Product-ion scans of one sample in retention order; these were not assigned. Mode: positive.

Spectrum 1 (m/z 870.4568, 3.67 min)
185.0871:14
199.1028:14
215.1348:31
219.2596:14
228.1279:14
239.0954:15
327.1668:15
348.2273:14
359.2252:16
398.1647:16
423.0746:15
455.2520:16
497.2371:23
598.3582:29
599.3555:16
622.2761:34
628.3286:100
629.3313:28
630.3314:48
640.2898:48
687.3583:16
690.3112:14
722.3188:17
739.3551:35
740.3638:23
852.4653:14
868.4101:18
870.4531:48

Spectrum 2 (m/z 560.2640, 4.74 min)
110.0705:27
139.0529:16
143.1140:17
159.0941:14
201.1337:14
208.0541:15
215.1353:14
227.1268:14
271.0635:16
275.1293:18
290.1477:17
322.0391:14
334.1076:16
339.1956:14
360.1544:15
391.1473:14
395.2071:15
408.3155:15
409.3082:17
457.1104:16
468.1972:14
480.2441:15
525.1588:14
527.1286:16
543.2883:15
554.2540:14
557.2679:17
560.2631:100

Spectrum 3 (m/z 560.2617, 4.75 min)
86.0946:11
102.0542:10
165.1225:10
171.0992:10
172.1226:10
174.9560:11
179.1084:10
179.1324:11
187.1104:10
187.1893:10
198.1255:10
249.8430:10
252.1767:10
288.1093:12
295.0985:11
298.0940:11
303.1744:11
330.1585:10
341.2559:10
360.1616:11
365.2763:12
447.1728:12
464.2770:11
501.2077:11
536.2311:11
555.2702:11
558.2289:15
560.2650:100

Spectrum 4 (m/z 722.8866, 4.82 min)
80.9465:19
86.0956:34
87.0999:20
111.0875:19
185.0601:18
187.0684:95
197.0884:20
200.1364:20
201.1613:18
229.1138:20
235.1193:19
254.1530:47
262.1470:18
272.1645:32
300.1534:34
301.1739:19
369.2757:20
399.2154:19
408.1497:27
535.3099:20
554.2485:30
573.3092:100
573.8176:36
574.3112:36
574.8013:23
619.7812:20
628.3274:21
630.2272:21

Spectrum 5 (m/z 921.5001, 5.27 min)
87.0990:33
107.0869:27
187.1456:31
256.2014:32
261.1248:27
274.1153:30
284.1949:100
284.2418:28
293.2537:34
297.1129:48
315.1622:29
328.1458:30
353.1786:29
356.1510:28
363.1932:29
369.2913:29
430.1408:32
440.2800:27
440.8391:29
542.1295:33
555.9069:29
567.5153:30
593.0848:30
722.8002:32
722.8629:30
737.3126:29
772.2679:36
786.0509:38

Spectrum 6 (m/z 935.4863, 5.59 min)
85.0244:9
86.0954:9
102.0561:11
110.0717:7
141.0145:8
159.1113:9
207.1114:9
231.0981:10
247.0697:8
261.1729:8
272.1540:7
313.0906:7
314.1396:10
330.1834:8
343.0646:8
343.1677:8
379.3327:8
382.3003:7
477.1171:11
541.2274:8
555.2836:7
583.8503:8
649.1614:8
658.3100:7
673.8030:7
692.8941:8
802.0429:8
935.4966:100

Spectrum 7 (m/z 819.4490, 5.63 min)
86.0336:6
95.0863:6
120.0817:7
130.0518:6
136.0706:6
142.9447:6
173.1342:7
175.1450:5
185.2385:8
277.1181:5
286.1752:5
321.2147:6
339.2055:6
339.9931:6
361.0701:14
375.2126:6
379.0807:6
391.1697:6
427.2840:5
462.1806:6
469.2158:7
556.3188:6
679.0240:5
735.5749:6
737.4630:7
790.4144:6
817.4164:5
819.4479:100

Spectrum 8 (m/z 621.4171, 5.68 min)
51.0102:11
96.0386:10
109.1019:12
110.0695:21
141.1348:12
162.0788:13
165.0966:10
176.9835:14
208.1052:10
223.0465:15
224.1165:11
227.1247:12
251.1514:14
261.1953:10
263.0813:11
292.1652:10
330.2050:10
351.1900:10
396.3293:10
397.6759:14
402.8739:11
407.1504:11
418.8493:11
440.8639:12
441.1603:11
547.3766:10
557.1821:10
621.4164:100

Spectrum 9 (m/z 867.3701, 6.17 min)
156.9275:3
214.1595:3
234.8332:3
304.8935:3
330.9644:2
342.2150:3
343.1312:3
344.1188:2
345.0560:3
419.7943:2
437.1942:3
443.1631:3
453.1665:100
454.1700:34
454.2542:3
455.1705:16
455.3267:5
456.1808:4
486.4757:3
513.2910:3
519.6517:2
555.2420:3
596.3624:3
667.8160:3
685.0369:2
723.0414:2
831.9518:3
865.7499:3

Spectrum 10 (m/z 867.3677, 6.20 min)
153.0689:3
159.0897:4
186.0699:3
213.9350:4
329.1579:5
346.3081:5
357.1190:3
361.0553:4
395.6524:3
396.2378:4
427.1851:3
437.1967:6
438.1996:4
448.9557:3
453.1661:100
454.0031:3
454.1714:28
454.2413:4
455.1630:17
455.2333:4
456.1629:4
468.3034:4
490.2876:4
503.0416:4
576.0798:3
647.0956:5
677.3050:5
775.0036:3

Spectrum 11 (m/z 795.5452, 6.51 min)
93.0678:13
104.0580:13
118.0963:15
119.0900:18
130.9990:11
133.0822:11
187.0723:12
187.0913:11
201.1447:12
247.9142:12
251.1454:10
342.0457:10
342.1965:11
344.1555:11
369.2151:15
379.1742:15
409.2594:14
427.2600:11
472.4083:11
521.2252:10
544.3770:12
556.9669:10
560.1146:16
672.5760:11
690.1241:12
715.4656:10
761.5558:12
795.5463:100

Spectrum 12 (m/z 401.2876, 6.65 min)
95.0806:13
170.9950:14
191.1067:17
193.1954:12
266.9518:9
281.1603:15
283.2808:11
289.0579:11
295.1973:14
296.2980:15
299.0417:11
315.2681:12
316.0593:13
334.3977:6
338.9497:16
382.3159:8
401.2856:100

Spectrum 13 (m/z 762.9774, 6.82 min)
104.1056:23
129.0538:11
165.0888:9
184.0776:7
353.2676:6
406.7369:8
442.8063:6
454.2953:8
459.2533:15
483.7773:9
496.3397:16
515.3195:8
515.8212:6
516.3167:6
518.1065:9
518.3186:100
518.4411:6
519.3201:32
519.3897:8
520.3245:12
521.3600:6
535.2772:6
548.2878:6
599.4327:7
643.2884:7
650.0013:6
703.9565:7
745.6091:8

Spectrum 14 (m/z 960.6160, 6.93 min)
104.1066:6
184.0688:16
215.1580:5
339.2891:17
340.1764:6
438.3391:6
460.2843:8
462.2952:15
463.1982:6
480.0641:5
480.3071:63
481.1688:5
481.3122:13
481.3629:7
482.3573:7
483.3553:8
502.2878:5
504.3433:7
518.3193:6
522.1096:6
522.3538:100
523.3547:44
524.2692:9
524.3650:13
525.2748:7
544.3404:7
545.3459:7
879.0408:5

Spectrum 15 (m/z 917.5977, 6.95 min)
104.1059:22
161.0000:12
309.0377:11
339.2902:21
340.2961:14
341.8653:10
418.2272:10
419.2534:17
423.2219:11
438.2986:58
462.2884:18
462.3733:9
480.3099:100
481.3102:20
482.2592:10
482.3583:16
482.4018:11
485.2603:9
496.2262:11
503.1359:9
522.3633:12
523.3629:11
540.8203:9
544.3312:36
680.2319:11
806.1746:10
858.4764:9
862.9845:11

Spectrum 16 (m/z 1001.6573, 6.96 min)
104.1050:18
196.1436:5
205.0852:5
228.1310:5
291.1367:6
367.4522:7
374.6855:5
399.3427:6
404.8514:7
439.7795:5
460.2637:6
475.2161:6
476.2133:6
480.3354:5
486.2755:5
496.3546:5
504.3550:7
513.4480:5
521.9420:5
522.3548:100
522.4644:6
523.3585:38
524.3538:9
544.3344:6
544.4136:6
545.3371:9
727.4570:5
733.9697:5

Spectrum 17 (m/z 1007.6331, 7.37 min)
106.0505:5
155.0231:6
184.0681:8
216.0607:8
270.7160:4
310.3094:8
341.3048:32
342.3088:7
421.2672:7
421.3357:4
422.2793:6
464.3105:16
464.3723:6
465.3112:8
482.3235:100
483.3263:33
483.3760:5
484.3322:10
506.3690:5
509.2897:4
524.3748:11
524.4367:4
525.3639:5
526.2955:13
527.3036:6
546.3538:7
548.2805:5
570.2769:5

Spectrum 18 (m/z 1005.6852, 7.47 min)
104.1071:13
245.1048:7
269.1579:8
304.8684:5
309.2015:7
341.3040:9
405.1789:6
407.4468:5
412.2519:7
415.3452:7
482.3115:5
488.3045:7
514.3936:7
524.3677:100
525.3720:23
525.4528:6
525.5474:5
526.3793:7
531.3201:5
543.8378:7
546.3517:23
547.3591:11
548.3671:5
564.3129:5
604.2900:5
606.3000:5
680.2155:5
716.1819:6

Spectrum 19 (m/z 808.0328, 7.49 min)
67.9394:10
104.1037:9
184.0851:10
189.1222:13
189.1823:8
260.1554:8
290.6924:13
374.7354:10
379.2086:9
488.2830:8
489.3114:8
494.0939:12
523.2460:13
524.3690:18
537.3810:9
545.6478:9
546.2018:9
546.3535:100
547.3608:28
548.3538:12
549.4108:8
583.2353:8
649.2674:13
657.2797:9
740.2676:10
748.5657:12
805.0263:9
805.5253:12

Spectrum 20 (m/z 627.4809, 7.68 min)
97.0659:12
104.1065:12
110.0715:11
138.0836:9
162.0786:12
215.0150:8
219.0387:8
219.1005:10
241.0757:11
279.1966:8
316.1541:11
319.7980:11
323.2569:13
325.2318:100
326.2332:28
327.2528:9
349.0138:9
388.0775:10
422.3712:9
431.2168:9
445.2107:9
459.2448:9
510.3081:8
512.4118:9
526.0684:10
531.3797:9
546.0885:9
612.1977:8

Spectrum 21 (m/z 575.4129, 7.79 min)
98.9198:12
104.1055:11
124.9964:15
153.0004:11
156.9499:13
171.0185:10
181.0824:10
184.0751:22
211.8096:12
240.1235:12
248.9106:12
254.1344:15
266.1438:15
301.1425:11
327.7824:11
353.1751:12
411.3573:14
450.7317:11
458.7220:10
482.2364:11
495.9345:11
498.3234:11
513.0297:13
521.0255:10
531.4497:10
537.2856:14
558.6196:13
575.4162:100

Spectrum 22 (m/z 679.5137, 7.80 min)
81.0164:11
146.1018:10
184.0773:10
189.0049:12
194.9318:9
213.0206:14
237.0010:9
244.1167:11
257.2303:11
282.2782:10
293.1280:9
347.2084:9
350.2690:9
351.2525:100
351.3321:12
352.2546:32
355.3339:10
367.1212:9
371.1581:11
381.2169:10
421.0659:14
502.3296:9
522.7875:11
530.8083:13
537.3870:11
591.3389:10
677.4199:23
679.5070:12

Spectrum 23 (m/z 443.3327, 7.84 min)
110.9784:16
117.9621:13
133.0977:19
148.0516:7
151.0148:7
157.0988:12
161.0273:9
164.9278:10
179.0093:9
197.0239:11
232.8808:11
252.8834:11
255.9558:12
268.1379:9
284.0970:14
293.1711:12
302.1255:11
309.9952:12
311.1933:10
312.7452:9
341.1298:11
371.2794:8
385.1848:9
390.8704:11
399.1948:13
400.2321:11
441.2680:16
443.3313:100

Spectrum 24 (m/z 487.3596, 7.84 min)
131.0851:9
145.0173:11
187.1478:8
202.1179:11
216.9547:9
274.9940:10
287.0969:10
307.1075:5
312.1970:11
345.2506:6
363.3021:7
375.2967:6
417.6979:5
419.1740:4
447.2847:13
453.2660:5
487.3622:100

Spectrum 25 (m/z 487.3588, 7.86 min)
88.0756:8
91.0554:6
133.1049:7
149.0063:7
156.9795:8
167.0049:5
168.9500:7
189.1631:8
228.0768:6
271.1281:6
276.8633:5
311.2533:6
312.1939:5
320.2711:3
324.8911:4
333.3222:7
341.1376:5
341.1890:6
351.0892:5
351.2792:6
371.1535:7
371.1956:4
383.3383:5
427.2099:5
428.9002:4
451.1825:8
481.1535:4
487.3608:100

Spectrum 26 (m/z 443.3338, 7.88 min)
112.9960:5
145.0200:10
149.0599:7
198.1224:7
209.0699:8
209.1216:5
211.1098:12
217.0518:10
239.2123:8
257.2396:7
265.1198:8
271.0728:6
272.1375:7
311.1729:11
311.2010:6
345.0593:10
349.2111:8
357.1494:7
362.9847:14
372.1464:6
385.1729:12
385.2246:9
409.3153:7
427.3007:8
436.9909:5
441.2397:11
441.3054:13
443.3315:100

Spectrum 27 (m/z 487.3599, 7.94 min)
115.9629:11
151.0199:9
155.0083:7
176.0670:8
184.0744:11
221.1061:7
273.1122:9
296.0515:8
314.2733:7
327.1417:8
327.2280:7
329.1005:9
343.1417:7
343.2301:7
344.0297:8
367.1836:7
371.2380:9
389.2693:8
391.0401:7
393.1775:7
401.1799:11
403.9758:12
438.2258:7
443.2671:9
453.6902:9
485.3225:7
485.3766:8
487.3641:100

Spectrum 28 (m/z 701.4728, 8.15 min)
129.0472:12
131.0193:16
147.0184:10
184.0722:100
185.0742:10
205.0623:10
217.0663:12
249.0826:11
339.2935:13
340.7339:14
347.1952:88
348.1947:20
348.2850:53
349.1997:11
349.2793:27
350.1885:13
350.2876:14
364.2582:12
377.2672:45
379.2897:13
388.8888:14
393.2404:11
396.1035:12
417.2599:11
493.2634:11
551.3506:14
605.5514:10
614.3000:15

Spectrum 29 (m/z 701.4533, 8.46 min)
45.8990:5
86.0963:5
104.1046:5
135.0108:5
144.1739:5
166.0585:5
179.8939:5
184.0721:80
185.0769:7
249.0703:5
264.2693:5
269.0670:5
313.2031:5
322.1205:4
367.2999:5
369.1241:4
369.2836:7
371.1666:7
371.2173:4
371.2552:7
371.7593:5
372.7449:6
373.2123:100
373.3439:5
374.2182:28
685.5749:5
686.2751:5
699.4555:5

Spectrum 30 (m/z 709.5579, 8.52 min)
145.0583:1
184.0703:1
349.2065:2
349.2505:1
351.2599:3
352.2538:2
353.2667:100
354.2695:15
355.2751:7
356.2672:1
363.7691:2
379.2827:87
380.2852:23
381.2892:2
707.4828:1

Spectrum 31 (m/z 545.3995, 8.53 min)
113.0615:12
139.0737:9
140.0647:12
155.0207:11
219.0184:10
231.1040:11
251.1199:9
264.1012:12
265.2493:14
284.2350:6
308.9083:7
308.9770:12
345.2513:7
349.2222:13
356.4023:6
378.6708:13
394.2899:9
397.2797:5
411.2077:6
466.2282:6
487.2778:12
514.4574:11
515.2151:11
515.9644:6
527.4515:10
530.4689:7
543.8618:8
545.4005:100

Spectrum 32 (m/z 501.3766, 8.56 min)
82.9403:12
131.0875:8
140.0693:8
166.0583:7
170.9974:9
180.1470:8
184.9491:7
185.1032:10
242.1139:8
252.0972:9
261.2112:6
318.2821:7
323.8027:8
333.2641:10
337.2240:7
355.2882:8
394.3212:8
406.2281:11
431.2418:7
437.8386:7
439.2206:7
457.1897:8
457.2726:7
493.3781:7
496.5667:7
497.5196:7
498.4245:7
501.3757:100

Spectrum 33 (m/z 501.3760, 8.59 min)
53.9112:11
113.0024:9
114.0720:14
129.0496:8
142.9340:9
145.0464:14
152.1655:9
184.9575:7
191.0188:9
231.1313:9
247.2010:10
269.2497:12
287.0909:10
288.2372:9
335.9772:8
356.2260:11
373.1711:7
405.1676:13
414.3095:8
417.2279:8
428.2506:10
442.3764:13
457.2816:12
469.4014:9
498.2876:13
499.3921:13
499.7308:8
501.3761:100

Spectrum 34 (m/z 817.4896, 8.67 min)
143.1230:14
180.9083:14
184.0714:32
185.0773:13
192.9549:13
254.0167:13
265.2523:18
267.0717:13
286.2391:16
373.1768:14
373.9084:18
379.2799:100
380.2846:31
389.1880:14
415.1878:24
416.1915:33
427.2059:13
445.2038:75
446.2093:16
449.1961:14
457.2673:13
459.2110:16
459.2757:19
535.3005:16
565.5417:14
632.4697:12
637.5892:14
815.5742:17

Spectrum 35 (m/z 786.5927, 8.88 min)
79.0563:15
86.0961:9
87.0412:11
118.0786:11
125.0164:9
146.9772:8
159.1159:8
165.8762:10
175.1630:12
184.0724:100
185.0726:31
186.0761:12
300.1280:8
312.8224:8
341.3022:8
369.2328:10
375.2218:8
392.9795:8
411.1864:9
419.4139:10
436.8152:8
437.2474:11
468.1217:8
479.2490:9
489.2443:10
605.5425:11
666.4937:10
713.0139:8

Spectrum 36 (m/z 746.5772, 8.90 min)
82.9420:11
86.0962:16
87.0821:14
141.0473:14
146.1736:18
164.0968:14
172.0361:11
184.0718:100
185.0734:12
186.0754:13
188.1037:17
222.2009:13
238.1187:16
242.8537:12
249.2676:14
258.8135:11
263.2261:11
269.8106:14
308.3004:13
371.1572:12
387.2439:11
417.3206:11
558.2143:13
605.5534:40
607.5439:11
728.5610:12
743.4559:12
744.4753:12

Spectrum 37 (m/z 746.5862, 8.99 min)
107.0293:7
168.0600:7
184.0721:100
185.0790:11
197.0216:7
201.0008:9
204.1497:9
215.0533:9
221.1802:7
237.1447:8
265.2688:10
301.2078:9
311.3028:12
318.0910:7
338.8069:7
339.2885:8
383.1636:10
383.2414:8
390.7770:8
483.2624:8
569.4822:8
578.5262:7
605.5465:15
606.5488:10
700.9862:8
703.0561:7
729.3671:8
744.0588:9

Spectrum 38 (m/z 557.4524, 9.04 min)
117.0876:9
118.0835:9
133.8839:10
158.8159:9
213.9532:11
215.9379:9
216.1336:8
260.9293:11
262.8885:9
264.9165:9
282.2785:11
301.2103:100
302.2146:31
326.1976:9
363.7433:10
381.2328:10
385.1747:13
433.2641:9
497.2684:8
498.3107:9
502.5039:9
507.5702:10
511.1140:9
519.7201:9
537.4981:9
540.4840:10
554.5027:10
555.1254:9

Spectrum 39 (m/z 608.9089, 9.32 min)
87.0438:100
99.0838:22
104.1046:21
117.0931:44
140.9578:19
159.9650:19
200.1224:18
203.1275:17
204.0872:25
237.1446:23
242.8509:20
258.1650:18
274.0955:20
281.2602:17
285.8124:20
350.2595:18
359.2074:19
375.1705:19
382.3041:16
397.7514:19
399.2275:17
418.2638:18
444.2556:18
453.4025:21
457.2727:21
468.8803:21
509.2612:19
606.4554:31

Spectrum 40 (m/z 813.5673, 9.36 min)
108.0723:14
110.0172:15
114.0952:10
131.0374:10
146.9870:10
163.0493:10
181.1222:14
184.0732:100
185.0735:20
197.1106:11
284.8181:11
326.8107:10
359.0977:10
489.3286:11
505.2331:9
517.2922:11
537.2934:10
538.3032:10
542.8140:9
554.5103:10
560.5322:10
618.6332:12
654.6318:21
793.6252:10
811.3293:10
811.5941:11
811.6624:9
813.5672:20

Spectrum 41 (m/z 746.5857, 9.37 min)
104.1045:10
131.0397:10
136.1215:9
148.9481:11
159.1337:9
164.9280:8
183.2014:8
184.0723:100
184.1066:9
265.2525:10
267.2655:10
282.2788:11
284.8349:8
298.2855:11
335.1938:10
341.2991:7
378.0324:7
409.1782:9
438.2047:10
439.2747:8
565.8440:8
594.6146:7
605.5486:49
605.6151:8
606.5588:13
607.5380:8
607.5685:18
685.4516:13

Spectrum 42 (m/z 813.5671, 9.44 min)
67.0722:14
127.1150:10
184.0728:100
184.8865:9
185.0739:20
203.1231:12
207.9965:11
226.9469:9
235.1624:10
280.1449:11
361.2792:8
387.9807:9
392.9260:11
395.9857:11
429.3213:8
467.1866:9
491.0067:9
495.2754:9
534.2468:21
535.2724:19
536.2889:12
537.2700:15
547.6334:9
636.6294:12
702.2034:8
730.1198:10
810.5955:11
813.5610:23

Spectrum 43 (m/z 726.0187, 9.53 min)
100.0836:7
115.0733:8
117.0934:15
133.0889:8
175.1398:8
186.1217:9
197.1164:8
200.1196:8
215.1461:9
233.1753:7
244.1661:8
302.2159:8
302.7068:7
308.0844:7
360.2592:11
361.2761:8
364.2641:10
439.8795:7
558.3793:7
583.2259:8
633.1902:9
640.8917:8
664.4458:9
685.4310:100
686.4384:30
686.5547:7
687.4460:18
723.5031:9

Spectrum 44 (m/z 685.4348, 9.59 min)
95.0845:4
115.0721:3
171.0392:4
184.0745:3
196.8347:4
226.9496:4
232.0388:3
307.3278:3
342.9210:3
357.0744:3
363.0757:4
386.1422:4
446.7394:3
459.2114:3
459.2966:3
497.2725:3
548.4982:3
552.3389:4
609.3947:8
619.3907:3
622.3279:3
644.3740:3
644.8988:3
664.4576:6
665.4543:3
669.2596:3
683.5283:3
685.4360:100

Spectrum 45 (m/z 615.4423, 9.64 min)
130.1607:7
132.1024:9
135.0084:7
147.9431:7
174.9899:7
175.1425:6
178.1172:10
185.1331:9
205.0453:7
210.1174:8
213.1074:9
271.0531:8
282.2845:11
353.8399:7
355.3672:7
368.2413:8
372.1693:7
404.7394:7
416.2618:7
418.2393:8
429.2794:8
473.2853:9
565.3812:7
604.4764:8
611.8738:8
612.4247:8
613.2170:7
615.4426:100

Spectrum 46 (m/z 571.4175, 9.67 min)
95.0845:14
131.1059:9
140.0577:13
153.0667:12
172.0311:7
176.0618:10
177.0682:13
177.8600:13
219.1391:13
226.0043:8
232.1084:12
289.9541:14
323.1452:9
333.1955:7
334.9031:10
342.7774:9
383.2102:10
421.1919:9
436.0440:10
458.8706:7
464.9243:12
501.3406:9
524.3745:9
527.3603:12
529.3661:8
568.5716:16
569.3488:9
571.4161:100

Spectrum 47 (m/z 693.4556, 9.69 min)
117.0918:26
125.0991:10
153.1135:18
184.0732:10
203.1287:10
211.0998:12
282.2848:20
283.2910:15
291.2421:11
296.2332:11
329.2560:14
331.0873:13
372.3577:14
437.2119:24
454.8558:15
457.4456:13
495.2618:15
496.2665:13
505.3420:25
506.3470:32
528.0137:10
607.3934:17
615.0206:10
633.3059:14
689.4788:12
691.4560:34
691.5271:18
693.4568:100

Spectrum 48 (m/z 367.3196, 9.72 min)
104.0054:41
150.1347:71
162.0942:62
167.1363:50
173.1308:24
183.0620:55
183.1946:44
209.1909:44
227.0697:39
267.2704:39
268.3081:42
319.3121:33
324.2794:34
324.3281:100
325.3207:49
325.3470:49
338.9281:69
346.9900:26
347.3345:50
349.3177:82
351.0863:22
352.1636:30
363.2390:38

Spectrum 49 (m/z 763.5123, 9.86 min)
87.0410:12
101.0711:27
103.0767:8
175.1319:7
184.0724:100
235.1437:10
292.2977:7
342.7777:8
349.8948:10
375.3359:9
424.2079:7
445.2699:9
455.1648:10
458.9982:8
459.2452:9
461.2752:9
481.1276:9
497.2761:9
555.0304:8
584.2103:9
595.3328:7
604.5399:9
703.9203:11
704.9808:11
719.5434:10
759.5449:16
760.5687:12
761.8566:8

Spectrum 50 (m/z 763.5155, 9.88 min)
85.9453:8
101.0731:27
102.0663:12
125.0014:9
130.9149:9
184.0731:100
193.0465:13
215.1527:18
258.8462:10
281.3206:9
282.2784:9
291.1880:8
292.9376:11
307.2794:9
371.1698:9
375.1326:11
385.2760:10
429.0208:11
429.3049:11
448.7212:12
455.1700:9
469.2513:9
505.3730:9
524.3935:10
537.2997:9
552.4073:10
623.4302:14
760.5710:11

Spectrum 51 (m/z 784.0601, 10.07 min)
111.0877:16
117.0927:18
124.0899:20
157.1208:14
175.1312:27
184.0722:100
186.1234:16
186.1437:14
200.1199:22
203.1854:15
215.1426:41
224.1913:20
235.1806:15
251.1770:16
273.1870:15
291.0794:16
300.2360:17
333.2431:15
419.2813:15
506.8487:16
607.3821:14
641.5654:18
642.5896:21
663.4634:22
664.4528:22
780.5485:22
781.5481:34
781.6105:15

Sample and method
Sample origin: Mus musculus
MS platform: maXis
Extract: methanol-water (1:1)
Health: healthy
Method: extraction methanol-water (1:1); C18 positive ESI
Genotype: germ free
Sex: female
Project: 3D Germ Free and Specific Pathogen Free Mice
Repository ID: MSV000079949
